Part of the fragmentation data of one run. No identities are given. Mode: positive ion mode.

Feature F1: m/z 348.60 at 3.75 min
less abundant, 10–50 %:
58.063, 214.014, 281.140, 343.137, 343.150, 343.158, 344.150
abundant, > 50 %:
112.110, 342.147, 342.155

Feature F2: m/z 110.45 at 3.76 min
low abundance, ≤ 10 %:
51.021, 65.038, 77.037, 93.042
less abundant, 10–50 %:
59.072
abundant, > 50 %:
58.064

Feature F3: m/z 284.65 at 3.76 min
less abundant, 10–50 %:
58.064, 116.102, 116.107, 148.074, 164.916, 174.088, 201.041, 279.167, 279.171
abundant, > 50 %:
86.095

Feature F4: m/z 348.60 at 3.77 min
less abundant, 10–50 %:
112.116, 214.010, 214.019, 327.077, 342.129, 342.140, 343.150, 343.158
abundant, > 50 %:
112.110, 342.147

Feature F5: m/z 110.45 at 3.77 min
low abundance, ≤ 10 %:
65.038
less abundant, 10–50 %:
59.072
abundant, > 50 %:
58.064

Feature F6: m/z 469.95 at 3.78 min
less abundant, 10–50 %:
164.916, 331.170, 435.186, 448.172, 452.131, 467.091, 467.103, 467.155
abundant, > 50 %:
449.169, 451.119

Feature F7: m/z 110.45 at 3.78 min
low abundance, ≤ 10 %:
65.038, 77.037
less abundant, 10–50 %:
59.072
abundant, > 50 %:
58.064

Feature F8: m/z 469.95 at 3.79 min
less abundant, 10–50 %:
164.918, 331.170, 435.194, 449.165, 450.157, 450.169, 452.125, 453.116, 467.091
abundant, > 50 %:
451.125

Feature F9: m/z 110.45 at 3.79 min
low abundance, ≤ 10 %:
65.036
less abundant, 10–50 %:
59.071
abundant, > 50 %:
58.064

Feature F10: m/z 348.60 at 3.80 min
less abundant, 10–50 %:
214.012, 214.023, 327.070, 327.082, 342.158
abundant, > 50 %:
112.109, 112.112, 342.142, 342.147, 342.152

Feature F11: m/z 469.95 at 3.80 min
less abundant, 10–50 %:
433.173, 435.180, 435.188, 439.198, 441.800, 450.172, 452.125, 465.190
abundant, > 50 %:
449.168, 451.125

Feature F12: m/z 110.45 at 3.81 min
low abundance, ≤ 10 %:
65.036, 65.039
less abundant, 10–50 %:
59.072
abundant, > 50 %:
58.064

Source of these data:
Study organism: Water
This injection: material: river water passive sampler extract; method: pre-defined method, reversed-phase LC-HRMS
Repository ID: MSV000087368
